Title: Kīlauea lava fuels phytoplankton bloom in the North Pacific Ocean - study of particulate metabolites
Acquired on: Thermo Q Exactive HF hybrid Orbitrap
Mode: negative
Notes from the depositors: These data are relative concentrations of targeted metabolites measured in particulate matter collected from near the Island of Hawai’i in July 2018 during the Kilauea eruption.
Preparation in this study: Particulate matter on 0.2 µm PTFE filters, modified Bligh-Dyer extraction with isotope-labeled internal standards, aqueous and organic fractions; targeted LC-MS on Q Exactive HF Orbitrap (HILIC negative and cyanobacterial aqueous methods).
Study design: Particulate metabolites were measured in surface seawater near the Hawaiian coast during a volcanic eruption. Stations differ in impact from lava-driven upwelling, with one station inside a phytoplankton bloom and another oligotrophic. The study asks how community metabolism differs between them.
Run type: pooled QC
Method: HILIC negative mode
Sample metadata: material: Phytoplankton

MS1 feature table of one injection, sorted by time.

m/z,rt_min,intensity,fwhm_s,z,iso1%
340.003,9.71,9.0e4,12,-,-
179.056,9.71,7.7e4,19,-,-
227.775,9.71,6.9e4,6,-,-
128.034,9.71,5.4e4,11,-,-
155.946,9.71,4.1e4,8,-,-
108.936,9.73,1.7e5,17,-,-
165.040,9.73,1.1e5,30,-,-
231.046,9.73,1.0e5,6,-,-
393.279,9.73,9.1e4,14,-,-
257.925,9.73,8.6e4,34,-,-
176.843,9.73,7.2e4,19,-,-
215.068,9.73,5.2e4,11,-,-
228.804,9.73,4.5e4,5,-,-
211.931,9.74,2.0e5,12,-,-
202.013,9.74,1.5e5,11,-,-
313.909,9.74,1.4e5,25,-,-
161.045,9.74,8.3e4,20,-,-
259.921,9.74,7.9e4,28,-,-
138.041,9.74,7.5e4,13,-,-
159.065,9.74,4.0e4,12,-,-
226.072,9.76,6.8e4,10,-,-
117.091,9.76,4.9e4,11,-,-
195.906,9.76,4.8e4,6,-,-
197.976,9.76,4.6e4,14,-,-
129.055,9.76,4.1e4,7,-,-
135.029,9.77,1.2e5,13,-,-
61.004,9.77,8.1e4,7,-,-
130.956,9.77,8.0e4,18,-,-
172.069,9.77,6.4e4,8,-,-
182.861,9.77,5.9e4,40,-,-
127.075,9.79,3.1e5,8,-,-
170.996,9.79,2.9e5,49,-,-
242.104,9.79,1.6e5,15,-,-
329.923,9.79,1.3e5,19,-,-
150.055,9.79,1.2e5,14,-,-
167.040,9.79,1.1e5,14,-,-
204.010,9.79,6.1e4,12,-,-
324.838,9.79,6.0e4,15,-,-
92.049,9.79,5.8e4,12,-,-
232.801,9.79,5.2e4,8,-,-
